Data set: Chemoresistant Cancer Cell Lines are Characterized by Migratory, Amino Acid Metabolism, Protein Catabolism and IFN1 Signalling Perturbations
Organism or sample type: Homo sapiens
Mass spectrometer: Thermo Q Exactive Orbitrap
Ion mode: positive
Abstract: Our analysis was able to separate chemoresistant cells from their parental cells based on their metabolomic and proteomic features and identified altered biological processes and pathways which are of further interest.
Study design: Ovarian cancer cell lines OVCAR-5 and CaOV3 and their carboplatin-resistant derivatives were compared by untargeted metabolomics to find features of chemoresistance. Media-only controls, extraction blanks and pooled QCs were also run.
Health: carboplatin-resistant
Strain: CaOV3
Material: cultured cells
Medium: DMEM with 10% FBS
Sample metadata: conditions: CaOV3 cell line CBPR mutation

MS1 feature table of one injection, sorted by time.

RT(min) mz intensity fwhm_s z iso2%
9.81 325.0539 1.0e6 7 - -
9.81 144.9376 9.3e5 11 - -
9.83 144.9730 1.8e6 21 - -
9.83 233.9275 1.1e6 8 - -
9.83 200.1279 9.3e5 9 - -
9.84 303.0709 3.6e6 16 - -
9.84 786.5988 1.4e6 19 - -
9.84 128.0708 1.0e6 13 - -
9.84 269.1246 1.0e6 8 - -
9.86 166.0325 2.7e6 5 - -
9.86 156.0771 2.1e6 37 - -
9.86 196.8848 1.3e6 26 - -
9.86 548.1368 1.0e6 7 - -
9.86 145.0287 9.8e5 15 - -
9.87 114.0552 4.0e6 16 - -
9.87 417.7746 2.0e6 24 - -
9.87 323.8503 1.7e6 25 - -
9.87 245.1497 1.3e6 7 - -
9.87 217.0032 1.3e6 10 - -
9.87 317.1108 1.2e6 14 - -
9.87 132.9648 1.2e6 22 - -
9.87 391.2841 1.1e6 16 - -
9.87 146.9684 1.1e6 15 - -
9.87 324.8257 9.3e5 19 - -
9.89 295.1289 4.6e6 12 - -
9.89 144.9941 2.2e6 15 - -
9.89 502.7115 1.8e6 23 - -
9.89 166.0253 1.0e6 9 - -
9.89 147.0763 8.8e5 20 - -
9.90 144.9926 1.6e6 15 - -
9.90 210.8991 9.7e5 19 - -
9.92 144.9704 2.3e6 21 - -
9.92 182.0814 1.8e6 15 - -
9.92 193.0948 1.1e6 25 - -
9.92 375.2386 8.9e5 19 - -
9.93 194.0849 1.2e6 29 - -
9.93 85.0284 1.0e6 21 - -
9.95 166.1096 2.9e6 5 - -
9.95 145.0027 1.8e6 22 - -
9.95 144.9668 1.8e6 10 - -
9.95 149.1002 1.0e6 8 - -
9.96 276.7277 1.1e6 18 - -
9.98 159.1132 2.2e6 15 - -
9.98 194.1176 1.6e6 16 - -
9.98 132.0640 9.3e5 8 - -
9.99 171.0766 3.6e6 18 - -
9.99 130.0601 1.1e6 12 - -
9.99 400.2438 9.9e5 12 - -
10.01 504.7093 1.4e6 24 - -
10.02 341.7637 1.2e6 24 - -
10.02 235.0805 1.2e6 28 - -
10.02 285.8164 1.1e6 19 - -
10.04 130.0400 1.2e6 13 - -
10.05 164.0378 2.3e6 11 - -
10.07 286.0897 2.2e6 15 - -
10.07 327.8467 1.1e6 24 - -
10.07 231.0977 9.3e5 16 - -
10.08 158.0815 4.0e6 11 - -
10.08 104.0707 1.8e6 25 - -
10.08 132.0792 1.5e6 5 - -
10.10 205.1185 2.3e6 15 - -
10.10 148.0607 2.1e6 12 - -
10.10 405.8069 1.6e6 4 - -
10.10 176.0918 1.4e6 12 - -
10.11 288.2533 1.3e6 23 - -
10.11 383.2172 9.7e5 8 - -
10.11 220.1908 9.0e5 15 - -
10.16 132.8736 2.1e6 5 - -
10.16 227.1014 8.7e5 9 - -
10.17 343.1894 3.9e6 23 - -
10.17 627.0867 9.5e5 15 - -
10.17 327.0903 8.7e5 7 - -
10.19 208.0986 2.9e6 11 - -
10.19 203.0816 1.8e6 16 - -
10.19 687.2125 1.6e6 14 - -
10.19 85.0283 1.5e6 7 - -
10.19 358.1972 1.1e6 7 - -
10.19 391.2836 1.0e6 5 - -
10.20 322.1666 2.7e6 9 - -
10.20 204.0971 1.5e6 7 - -
10.22 810.6035 1.1e6 13 - -
10.23 132.1371 1.9e6 5 - -
10.25 285.1784 2.9e6 7 - -
10.25 348.0897 1.1e6 10 - -
10.25 198.0876 9.1e5 5 - -
10.26 92.1104 2.6e6 13 - -
10.26 204.1034 2.1e6 22 - -
10.26 305.1083 1.5e6 12 - -
10.26 184.0607 1.2e6 7 - -
10.28 346.0923 2.1e6 10 - -
10.28 586.2998 1.1e6 6 - -
10.28 504.3277 1.1e6 16 - -
10.29 237.0483 2.7e6 9 - -
10.29 263.1964 2.6e6 8 - -
10.29 334.0927 2.1e6 7 - -
10.29 302.1211 1.5e6 6 - -
10.31 221.0345 3.7e6 14 - -
10.31 312.1110 2.7e6 19 - -
10.31 131.3355 1.8e6 8 - -
10.31 138.1158 1.1e6 21 - -
10.32 231.0741 3.5e6 12 - -
10.32 115.0866 2.6e6 14 - -
10.32 497.1171 1.3e6 11 - -
10.32 136.0756 1.2e6 13 - -
10.32 477.1336 1.1e6 12 - -
10.32 454.1529 9.8e5 6 - -
10.34 283.1262 3.2e6 14 - -
10.34 475.1353 2.1e6 10 - -
10.34 209.1022 9.4e5 6 - -
10.35 392.1486 2.9e6 12 - -
10.35 344.0401 9.7e5 5 - -
10.37 453.1529 1.9e6 6 - -
10.37 132.8711 1.8e6 14 - -
10.37 261.1586 1.0e6 7 - -
10.37 128.0711 9.8e5 14 - -
10.37 174.1317 9.4e5 14 - -
10.41 192.0655 2.6e6 12 - -
10.41 202.1187 1.1e6 5 - -
10.41 86.0991 9.0e5 8 - -
10.44 395.2154 1.9e6 18 - -
10.44 130.0692 1.9e6 7 - -
10.46 130.0913 1.1e6 10 - -
10.47 282.0777 2.4e6 11 - -
10.47 153.0353 2.0e6 16 - -
10.47 104.0707 1.2e6 15 - -
10.47 276.7279 1.2e6 12 - -
10.50 432.0991 3.7e6 16 1 -
10.50 410.1167 2.9e6 10 - -
10.50 249.1573 2.1e6 14 - -
10.50 561.1408 1.8e6 13 - -
10.50 186.1126 1.7e6 12 - -
10.50 734.1467 1.4e6 22 - -
10.50 197.0534 1.4e6 11 - -
10.50 259.1375 1.0e6 7 - -
10.52 132.0542 3.9e6 17 - -
10.52 147.0764 2.6e6 16 - -
10.52 139.0978 2.3e6 15 - -
10.52 131.0474 2.1e6 8 - -
10.52 697.5384 1.5e6 19 - -
10.52 144.9941 1.1e6 21 - -
10.52 85.0522 1.0e6 14 - -
10.53 583.1232 2.5e6 14 - -
10.53 539.1597 1.5e6 9 - -
10.53 259.0643 1.4e6 12 - -
10.53 756.1281 1.0e6 21 - -
10.55 162.0761 5.5e6 9 - -
10.55 248.1492 5.4e6 14 - -
10.55 141.0660 2.0e6 14 - -
10.55 175.0716 1.3e6 19 - -
10.56 929.1333 1.3e6 14 - -
10.58 211.0690 3.3e6 14 - -
10.58 131.0476 1.6e6 7 - -
10.58 301.1505 1.2e6 16 - -
10.58 106.0865 1.1e6 13 - -
10.58 551.5746 1.0e6 14 - -
10.59 454.0805 5.4e6 26 - -
10.59 194.0846 1.4e6 18 - -
10.59 235.0803 1.3e6 27 - -
10.61 627.0863 3.6e6 18 - -
10.61 236.0728 1.1e6 9 - -
10.62 605.1054 1.8e6 28 - -
10.62 349.2641 1.0e6 10 - -
10.64 130.0667 1.3e6 9 - -
10.64 148.0607 1.3e6 8 - -
10.64 291.0924 1.2e6 14 - -
10.64 504.3276 8.9e5 17 - -
10.64 262.1282 8.8e5 6 - -
10.65 132.1406 5.2e6 6 - -
10.65 385.1011 2.0e6 24 - -
10.65 778.1097 1.8e6 24 - -
10.67 174.1239 1.7e6 19 - -
10.69 584.4376 2.1e6 16 - -
10.69 302.1210 1.2e6 16 - -
10.70 132.0764 2.0e6 17 - -
10.70 326.0414 1.2e6 14 - -
10.72 476.0623 3.5e6 18 - -
10.72 118.0546 2.5e6 14 - -
10.72 178.0862 1.5e6 17 - -
10.73 195.9960 1.7e6 18 - -
10.75 309.9670 1.6e6 17 - -
10.75 475.1350 1.4e6 9 - -
10.75 118.0651 1.1e6 7 - -
10.76 305.1079 2.9e6 9 - -
10.76 283.1262 2.5e6 9 - -
10.76 237.0484 1.9e6 10 - -
10.76 306.1661 1.4e6 12 - -
10.76 87.0935 9.3e5 7 - -
10.78 154.0838 5.6e6 11 - -
10.78 118.1030 5.3e6 8 - -
10.78 358.2699 2.7e6 20 - -
10.78 348.0904 1.3e6 10 - -
10.79 455.2048 4.3e6 8 1 53
10.79 327.0903 3.5e6 10 - -
10.79 118.1056 3.1e6 3 - -
10.79 285.1784 2.7e6 8 - -
10.79 131.3371 2.7e6 13 - -
10.79 132.8731 2.6e6 13 - -
10.79 346.0923 2.6e6 10 - -
10.79 118.7383 1.2e6 11 - -
10.81 119.0837 5.4e6 14 - -
